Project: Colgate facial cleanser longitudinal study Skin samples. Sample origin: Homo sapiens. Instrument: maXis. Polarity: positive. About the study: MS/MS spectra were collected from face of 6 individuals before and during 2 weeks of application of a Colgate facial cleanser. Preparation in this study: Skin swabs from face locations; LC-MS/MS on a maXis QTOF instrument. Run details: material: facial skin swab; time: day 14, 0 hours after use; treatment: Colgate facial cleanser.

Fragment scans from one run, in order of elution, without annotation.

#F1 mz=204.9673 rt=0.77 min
Dominant, > 70 %: 188.071. Minor, 10–30 %: 118.064 144.081 145.932 146.063 147.067 176.987 181.951 189.063 189.082.

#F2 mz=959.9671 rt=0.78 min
Dominant, > 70 %: 959.968. Minor, 10–30 %: 431.880 587.149 957.980. Trace, ≤ 10 %: 211.104 229.928 384.967 509.914 677.981 805.974.

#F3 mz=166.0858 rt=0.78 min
Dominant, > 70 %: 166.088. Major, 30–70 %: 120.084 121.083. Minor, 10–30 %: 84.954 143.993 162.004.

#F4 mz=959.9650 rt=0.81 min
Dominant, > 70 %: 959.956. Major, 30–70 %: 958.005. Minor, 10–30 %: 312.967 467.917 578.693 678.937 781.336 800.887 823.773 882.020.

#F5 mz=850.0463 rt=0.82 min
Dominant, > 70 %: 808.003. Major, 30–70 %: 850.048. Minor, 10–30 %: 675.981 808.999. Trace, ≤ 10 %: 216.954 221.942 299.926 339.942 471.960 583.402.

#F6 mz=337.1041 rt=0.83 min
Dominant, > 70 %: 337.101. Minor, 10–30 %: 195.021 239.000 311.197 312.176 320.283 335.228 335.258. Trace, ≤ 10 %: 335.124 335.378.

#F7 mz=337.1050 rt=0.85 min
Dominant, > 70 %: 337.108. Minor, 10–30 %: 132.109 215.096 229.015 253.014 275.204 293.167 294.170 313.206. Trace, ≤ 10 %: 335.215.

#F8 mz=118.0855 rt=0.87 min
Dominant, > 70 %: 118.086. Major, 30–70 %: 113.965.

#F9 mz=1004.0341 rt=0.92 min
Dominant, > 70 %: 943.991. Minor, 10–30 %: 944.984 945.991. Trace, ≤ 10 %: 83.021 183.104 421.881 499.197 671.260 733.939 919.458.

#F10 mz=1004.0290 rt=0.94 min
Dominant, > 70 %: 943.990. Minor, 10–30 %: 83.056 944.985 945.998. Trace, ≤ 10 %: 89.966 337.884 513.202 647.008 659.942 943.899.

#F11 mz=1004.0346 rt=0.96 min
Dominant, > 70 %: 943.985. Minor, 10–30 %: 944.986 945.011. Trace, ≤ 10 %: 82.064 83.061 84.083 396.865 545.006 713.935 945.993.

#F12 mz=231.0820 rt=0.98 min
Dominant, > 70 %: 231.086. Minor, 10–30 %: 93.069 109.102 178.996 185.002.

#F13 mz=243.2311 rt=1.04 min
Dominant, > 70 %: 85.104 184.098 197.086 228.146. Major, 30–70 %: 155.073 183.102 221.013. Minor, 10–30 %: 220.992.

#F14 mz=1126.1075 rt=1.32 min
Dominant, > 70 %: 188.071 205.099. Minor, 10–30 %: 206.109 922.020. Trace, ≤ 10 %: 189.075 219.961 341.954 568.938 650.864 921.857.

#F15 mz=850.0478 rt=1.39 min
Dominant, > 70 %: 808.005. Major, 30–70 %: 850.046. Minor, 10–30 %: 675.985 809.001. Trace, ≤ 10 %: 297.959 319.934 461.992 543.966 563.979 655.966.

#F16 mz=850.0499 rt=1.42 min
Dominant, > 70 %: 808.002. Major, 30–70 %: 675.987 850.054. Minor, 10–30 %: 676.988 809.012. Trace, ≤ 10 %: 245.928 319.937 359.950 391.922 543.958.

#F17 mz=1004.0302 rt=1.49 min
Dominant, > 70 %: 943.998. Minor, 10–30 %: 518.476 944.966 945.006. Trace, ≤ 10 %: 250.115 466.202 563.215 628.129 714.926 789.906.

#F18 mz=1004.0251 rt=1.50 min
Dominant, > 70 %: 943.987. Minor, 10–30 %: 80.950 944.972. Trace, ≤ 10 %: 435.940 547.169 668.809 706.868 753.329 922.013 945.991.

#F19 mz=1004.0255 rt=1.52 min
Dominant, > 70 %: 943.988. Minor, 10–30 %: 239.085 945.001. Trace, ≤ 10 %: 341.940 469.853 536.811 633.418 922.040 945.291 946.000.

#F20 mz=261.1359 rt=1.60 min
Dominant, > 70 %: 261.132. Minor, 10–30 %: 89.063 132.100 171.036 207.143 222.151 245.086. Trace, ≤ 10 %: 86.096.

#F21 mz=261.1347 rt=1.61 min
Dominant, > 70 %: 261.136. Minor, 10–30 %: 243.069.

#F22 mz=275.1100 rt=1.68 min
Dominant, > 70 %: 275.112. Minor, 10–30 %: 169.087 193.125 257.235. Trace, ≤ 10 %: 197.079 222.152 224.013 273.215.

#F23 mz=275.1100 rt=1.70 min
Dominant, > 70 %: 275.109. Minor, 10–30 %: 237.120 241.103 251.083 273.100 273.174 273.227. Trace, ≤ 10 %: 181.056.

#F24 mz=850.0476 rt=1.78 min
Dominant, > 70 %: 808.001. Minor, 10–30 %: 809.008 850.045. Trace, ≤ 10 %: 228.909 236.964 431.949 523.957 583.982 675.973 810.003.

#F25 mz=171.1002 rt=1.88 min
Dominant, > 70 %: 171.099. Minor, 10–30 %: 171.065. Trace, ≤ 10 %: 171.128 171.228.

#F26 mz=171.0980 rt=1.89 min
Dominant, > 70 %: 171.097. Minor, 10–30 %: 130.065.

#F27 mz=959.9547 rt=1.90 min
Dominant, > 70 %: 959.962. Major, 30–70 %: 958.034. Minor, 10–30 %: 451.490 489.908 510.927 636.073 670.132 902.007 941.478 957.971.

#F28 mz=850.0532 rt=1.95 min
Dominant, > 70 %: 808.003. Major, 30–70 %: 850.044. Minor, 10–30 %: 359.951 675.976 808.998. Trace, ≤ 10 %: 227.921 451.962 523.965 563.979 583.951.

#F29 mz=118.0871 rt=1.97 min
Dominant, > 70 %: 118.086. Minor, 10–30 %: 118.063.

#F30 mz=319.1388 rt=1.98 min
Dominant, > 70 %: 319.135. Minor, 10–30 %: 123.084 170.057 181.122 188.067 201.131 217.124 259.231 262.139 273.188.

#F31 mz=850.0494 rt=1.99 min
Dominant, > 70 %: 808.004. Major, 30–70 %: 850.050. Minor, 10–30 %: 543.955 675.984. Trace, ≤ 10 %: 236.962 451.958 563.971 584.008 809.014 810.011.

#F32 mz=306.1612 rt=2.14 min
Dominant, > 70 %: 306.163. Minor, 10–30 %: 268.217. Trace, ≤ 10 %: 246.298 262.151 302.043.

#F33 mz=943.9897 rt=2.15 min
Dominant, > 70 %: 943.989. Trace, ≤ 10 %: 171.101 292.081 308.878 332.030 347.182 424.459 480.486 546.916 901.995.

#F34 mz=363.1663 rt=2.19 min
Dominant, > 70 %: 363.161. Minor, 10–30 %: 193.069 301.068 305.110 305.134 305.155 331.233 341.189 342.183. Trace, ≤ 10 %: 353.175.

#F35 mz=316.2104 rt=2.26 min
Dominant, > 70 %: 209.086 281.099 316.212. Major, 30–70 %: 102.092 149.057 150.064 159.043 182.059 190.040 197.088.

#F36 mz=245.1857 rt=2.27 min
Dominant, > 70 %: 245.188. Major, 30–70 %: 86.094. Minor, 10–30 %: 130.065 167.101 204.938 211.130 227.125. Trace, ≤ 10 %: 145.077 204.018 229.151.

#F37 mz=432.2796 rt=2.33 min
Dominant, > 70 %: 415.248 432.274. Minor, 10–30 %: 117.090 133.091 159.068 219.089 307.141 327.196 416.267 430.200.

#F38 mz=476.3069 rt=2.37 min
Dominant, > 70 %: 459.267. Major, 30–70 %: 177.112 251.136 317.067. Minor, 10–30 %: 250.107 283.171 312.042 325.190 407.211 432.989.

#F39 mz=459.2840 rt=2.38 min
Dominant, > 70 %: 459.277. Major, 30–70 %: 175.094. Minor, 10–30 %: 174.056 207.008 221.139 227.162 239.089 265.165 279.130 284.115.

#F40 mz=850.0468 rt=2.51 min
Dominant, > 70 %: 808.006. Major, 30–70 %: 850.054. Minor, 10–30 %: 675.978 809.006. Trace, ≤ 10 %: 372.996 451.941 563.971 620.360 635.979 810.007.

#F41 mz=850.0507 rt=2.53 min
Dominant, > 70 %: 808.001. Major, 30–70 %: 850.056. Minor, 10–30 %: 675.986 809.000. Trace, ≤ 10 %: 127.040 175.993 186.963 228.910 339.937 543.957.

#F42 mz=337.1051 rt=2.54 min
Dominant, > 70 %: 337.102. Minor, 10–30 %: 223.201 277.142 311.178. Trace, ≤ 10 %: 199.131 269.082 313.202 321.138 329.194 335.263.

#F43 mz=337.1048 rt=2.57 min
Dominant, > 70 %: 337.109. Minor, 10–30 %: 159.092 167.034 179.105 189.163 284.175 297.025 335.112. Trace, ≤ 10 %: 290.134 329.197.

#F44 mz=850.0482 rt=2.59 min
Dominant, > 70 %: 808.003. Major, 30–70 %: 850.049. Minor, 10–30 %: 675.978 809.014. Trace, ≤ 10 %: 319.930 328.970 411.931 543.963 563.964 655.973.

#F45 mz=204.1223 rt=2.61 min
Dominant, > 70 %: 158.120. Major, 30–70 %: 87.098 93.071 186.114. Minor, 10–30 %: 162.017.

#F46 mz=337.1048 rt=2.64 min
Dominant, > 70 %: 337.108. Minor, 10–30 %: 136.074 238.156 313.149 313.209 331.233 335.176. Trace, ≤ 10 %: 132.108 247.023 335.247.

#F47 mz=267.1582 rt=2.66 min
Dominant, > 70 %: 249.113 267.156. Minor, 10–30 %: 162.099 163.099 187.098 231.137 249.162 250.126. Trace, ≤ 10 %: 237.075 251.230.

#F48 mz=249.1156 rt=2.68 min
Dominant, > 70 %: 249.114. Minor, 10–30 %: 159.084 191.069 192.077 199.083 205.042 207.054 231.056 233.060 233.110.

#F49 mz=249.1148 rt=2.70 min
Dominant, > 70 %: 249.114. Minor, 10–30 %: 173.057 184.055 231.101. Trace, ≤ 10 %: 159.081 161.095 170.073 183.076 216.075 219.117.

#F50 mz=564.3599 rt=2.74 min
Dominant, > 70 %: 547.325 564.366. Major, 30–70 %: 89.059. Minor, 10–30 %: 175.095 273.920 279.116 284.162 291.090 345.226 548.337.

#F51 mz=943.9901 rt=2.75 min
Dominant, > 70 %: 943.990. Minor, 10–30 %: 309.174 431.744. Trace, ≤ 10 %: 173.080 385.081 396.763 410.220 451.220 694.128 711.039.

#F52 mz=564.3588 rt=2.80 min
Dominant, > 70 %: 177.108 547.329. Major, 30–70 %: 133.085 134.098 178.106 221.143 504.302 561.257. Minor, 10–30 %: 311.221 548.338.

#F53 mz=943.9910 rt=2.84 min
Dominant, > 70 %: 943.993. Minor, 10–30 %: 506.134. Trace, ≤ 10 %: 247.136 337.136 411.061 433.110 456.070 522.137 764.227 875.063.

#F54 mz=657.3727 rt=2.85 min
Dominant, > 70 %: 657.366. Trace, ≤ 10 %: 139.010 237.109 267.127 291.048 313.070 324.120 412.210 443.164 637.062.

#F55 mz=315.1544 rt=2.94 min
Dominant, > 70 %: 89.061 161.061 207.050 251.074. Major, 30–70 %: 149.054 167.072 233.073 240.118 267.233 297.078.

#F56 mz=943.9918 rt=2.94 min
Dominant, > 70 %: 943.997. Minor, 10–30 %: 665.158. Trace, ≤ 10 %: 219.064 455.197 472.943 565.083 565.957 577.212 637.219 648.276.

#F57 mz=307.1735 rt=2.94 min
Dominant, > 70 %: 165.077 241.066 265.164 283.160 297.049 305.161. Major, 30–70 %: 213.004 221.102 283.181 288.196.

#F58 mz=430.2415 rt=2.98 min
Dominant, > 70 %: 216.125. Minor, 10–30 %: 120.966 185.162 217.132 284.125 312.182. Trace, ≤ 10 %: 139.070 176.098 267.805 354.210.

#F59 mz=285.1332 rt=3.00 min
Dominant, > 70 %: 285.129. Minor, 10–30 %: 89.056 165.091 201.190 243.219 251.197 266.252 269.139 283.170 283.260.

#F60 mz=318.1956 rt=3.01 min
Dominant, > 70 %: 89.061 133.085 177.114. Major, 30–70 %: 175.094. Minor, 10–30 %: 87.041 102.066 107.068 115.070 172.031 283.175.

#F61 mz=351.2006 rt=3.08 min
Dominant, > 70 %: 89.059 133.088 195.126 265.145 293.172 349.164. Major, 30–70 %: 236.161 317.287 349.120 351.204.

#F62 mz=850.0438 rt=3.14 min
Dominant, > 70 %: 807.997. Major, 30–70 %: 850.035. Minor, 10–30 %: 809.017. Trace, ≤ 10 %: 424.105 471.953 543.940 547.198 563.973 675.989 809.994.

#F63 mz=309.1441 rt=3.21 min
Dominant, > 70 %: 309.144. Major, 30–70 %: 291.131. Minor, 10–30 %: 292.137 293.220. Trace, ≤ 10 %: 113.844 231.102 271.174 291.197 303.178 307.152.

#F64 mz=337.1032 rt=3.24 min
Dominant, > 70 %: 337.106. Minor, 10–30 %: 225.054 269.142 277.219 295.050 319.285 321.161 335.115 335.183. Trace, ≤ 10 %: 335.216.

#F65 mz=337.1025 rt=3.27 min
Dominant, > 70 %: 337.102. Minor, 10–30 %: 127.074 139.054 159.052 167.110 181.052 274.967 294.191 297.172 335.207.

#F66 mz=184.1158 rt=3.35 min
Dominant, > 70 %: 161.099 184.115. Major, 30–70 %: 159.971 161.910. Minor, 10–30 %: 113.962 138.088 162.095 177.981.

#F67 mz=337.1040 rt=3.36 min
Dominant, > 70 %: 337.105. Minor, 10–30 %: 205.170 331.209 335.187. Trace, ≤ 10 %: 178.087 183.104 184.097 231.089 317.063 335.233.

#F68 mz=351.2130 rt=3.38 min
Dominant, > 70 %: 351.211. Minor, 10–30 %: 245.068 251.124 349.166. Trace, ≤ 10 %: 111.077 171.101 283.157 315.202 333.202.

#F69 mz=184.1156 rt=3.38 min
Dominant, > 70 %: 184.114. Minor, 10–30 %: 117.982 126.059 161.101 163.118 165.090 167.105 177.969 180.014. Trace, ≤ 10 %: 160.180.

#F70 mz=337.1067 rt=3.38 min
Dominant, > 70 %: 337.110. Minor, 10–30 %: 151.074 179.107 279.166 313.194 335.206. Trace, ≤ 10 %: 177.070 229.066 235.097 329.216.

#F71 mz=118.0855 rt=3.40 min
Dominant, > 70 %: 118.085. Minor, 10–30 %: 118.061. Trace, ≤ 10 %: 118.472.

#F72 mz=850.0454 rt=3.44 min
Dominant, > 70 %: 808.003. Major, 30–70 %: 850.044. Minor, 10–30 %: 675.978 809.020. Trace, ≤ 10 %: 299.928 431.950 543.962 563.963 635.969 810.007.

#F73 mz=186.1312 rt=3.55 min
Dominant, > 70 %: 163.113 186.130. Minor, 10–30 %: 127.091 149.094 164.124 181.125 181.952.

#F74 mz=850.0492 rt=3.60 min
Dominant, > 70 %: 807.997. Major, 30–70 %: 850.041. Minor, 10–30 %: 809.000. Trace, ≤ 10 %: 91.056 227.930 236.957 246.923 308.964 319.930 675.975.

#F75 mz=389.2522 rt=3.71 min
Dominant, > 70 %: 389.254. Minor, 10–30 %: 109.032 149.026 187.103 237.064 327.111 355.220 357.150 362.846 387.225.

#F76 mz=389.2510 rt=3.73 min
Dominant, > 70 %: 389.248. Minor, 10–30 %: 229.048 263.071 387.251. Trace, ≤ 10 %: 209.086 303.195 305.073 326.215 327.213 387.186.

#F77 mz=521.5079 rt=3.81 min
Dominant, > 70 %: 133.086 177.111. Major, 30–70 %: 519.278. Minor, 10–30 %: 89.059 155.094 203.076 240.131 277.189 283.175 452.994.

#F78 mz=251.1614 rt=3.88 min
Dominant, > 70 %: 251.164. Trace, ≤ 10 %: 90.903.

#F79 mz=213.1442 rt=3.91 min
Dominant, > 70 %: 213.148. Minor, 10–30 %: 84.957 150.058 195.099.

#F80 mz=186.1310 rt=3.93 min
Dominant, > 70 %: 163.115. Major, 30–70 %: 145.100 186.134. Minor, 10–30 %: 121.102 127.096 163.965 181.127. Trace, ≤ 10 %: 133.977 140.112.

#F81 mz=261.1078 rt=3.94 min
Dominant, > 70 %: 261.107. Minor, 10–30 %: 99.040 154.996 239.075 243.031 243.194 245.153. Trace, ≤ 10 %: 213.967 218.995.

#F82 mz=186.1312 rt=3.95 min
Dominant, > 70 %: 163.113. Major, 30–70 %: 164.121 186.134. Minor, 10–30 %: 127.093 133.100 168.126 170.063. Trace, ≤ 10 %: 145.097.

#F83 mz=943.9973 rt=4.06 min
Dominant, > 70 %: 943.995. Minor, 10–30 %: 359.218 639.357. Trace, ≤ 10 %: 135.085 173.101 273.123 317.196 377.183 632.267 887.590.

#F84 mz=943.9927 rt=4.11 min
Dominant, > 70 %: 943.998. Minor, 10–30 %: 147.077 157.100 235.127 278.188 295.107 365.213 381.133 397.148 551.332.

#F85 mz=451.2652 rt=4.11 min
Dominant, > 70 %: 451.263. Major, 30–70 %: 223.168 268.156 309.164 349.208 387.144 431.243 449.264. Minor, 10–30 %: 213.152 220.044.

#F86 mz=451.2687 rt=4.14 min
Dominant, > 70 %: 451.264. Minor, 10–30 %: 125.955 135.125 137.059 137.094 143.102 183.120 191.097 207.101 449.302.

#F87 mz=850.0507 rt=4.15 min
Dominant, > 70 %: 807.997. Major, 30–70 %: 850.046. Minor, 10–30 %: 675.986 808.995. Trace, ≤ 10 %: 99.042 228.915 233.138 236.961 319.935 676.986.

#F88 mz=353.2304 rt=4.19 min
Dominant, > 70 %: 353.226. Minor, 10–30 %: 351.203. Trace, ≤ 10 %: 190.083 197.187 245.070 280.083 289.197 305.170 349.410 351.257.

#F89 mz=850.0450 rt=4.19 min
Dominant, > 70 %: 808.001. Minor, 10–30 %: 431.948 563.973 675.981 809.010. Trace, ≤ 10 %: 180.080 271.945 367.257 388.986 810.008.

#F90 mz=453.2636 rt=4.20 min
Dominant, > 70 %: 453.263. Major, 30–70 %: 451.265. Minor, 10–30 %: 122.027 237.080 244.035 263.160 277.204 309.160 313.213 409.240.

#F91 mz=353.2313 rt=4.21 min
Dominant, > 70 %: 193.000 230.139 233.154 351.208. Major, 30–70 %: 131.068 213.142 233.112 263.130 293.146 343.008.

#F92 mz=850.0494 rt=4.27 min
Dominant, > 70 %: 808.000. Major, 30–70 %: 850.057. Minor, 10–30 %: 808.992. Trace, ≤ 10 %: 125.096 224.154 299.935 543.961 563.965 583.978 675.981.

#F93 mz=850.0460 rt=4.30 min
Dominant, > 70 %: 807.996. Major, 30–70 %: 809.009 850.039. Minor, 10–30 %: 675.988. Trace, ≤ 10 %: 199.107 218.974 245.945 297.114 635.969 808.953.

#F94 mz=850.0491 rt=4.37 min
Dominant, > 70 %: 808.000. Minor, 10–30 %: 563.955 675.978 850.038. Trace, ≤ 10 %: 245.935 299.928 543.954 655.974 808.999 810.031.

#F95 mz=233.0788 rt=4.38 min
Dominant, > 70 %: 233.076. Minor, 10–30 %: 208.978 231.133. Trace, ≤ 10 %: 178.012 217.104.

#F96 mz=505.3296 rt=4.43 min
Dominant, > 70 %: 119.087 145.062 180.077 233.128 251.136 275.176 339.116 409.222 502.273. Major, 30–70 %: 391.215.

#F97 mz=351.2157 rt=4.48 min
Dominant, > 70 %: 351.211. Major, 30–70 %: 349.201 349.272. Minor, 10–30 %: 97.099 159.111 192.041 211.121 317.252 327.163 333.201.

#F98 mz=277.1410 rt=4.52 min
Dominant, > 70 %: 277.144. Major, 30–70 %: 179.079. Minor, 10–30 %: 233.131 246.141. Trace, ≤ 10 %: 230.010 256.146.

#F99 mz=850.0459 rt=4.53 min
Dominant, > 70 %: 808.007. Major, 30–70 %: 850.052. Minor, 10–30 %: 808.992. Trace, ≤ 10 %: 250.910 258.179 299.925 373.007 451.952 583.978 676.007.

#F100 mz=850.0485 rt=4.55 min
Dominant, > 70 %: 808.003. Major, 30–70 %: 850.050. Minor, 10–30 %: 227.927 809.005. Trace, ≤ 10 %: 154.066 421.285 431.946 470.973 655.968 675.975.
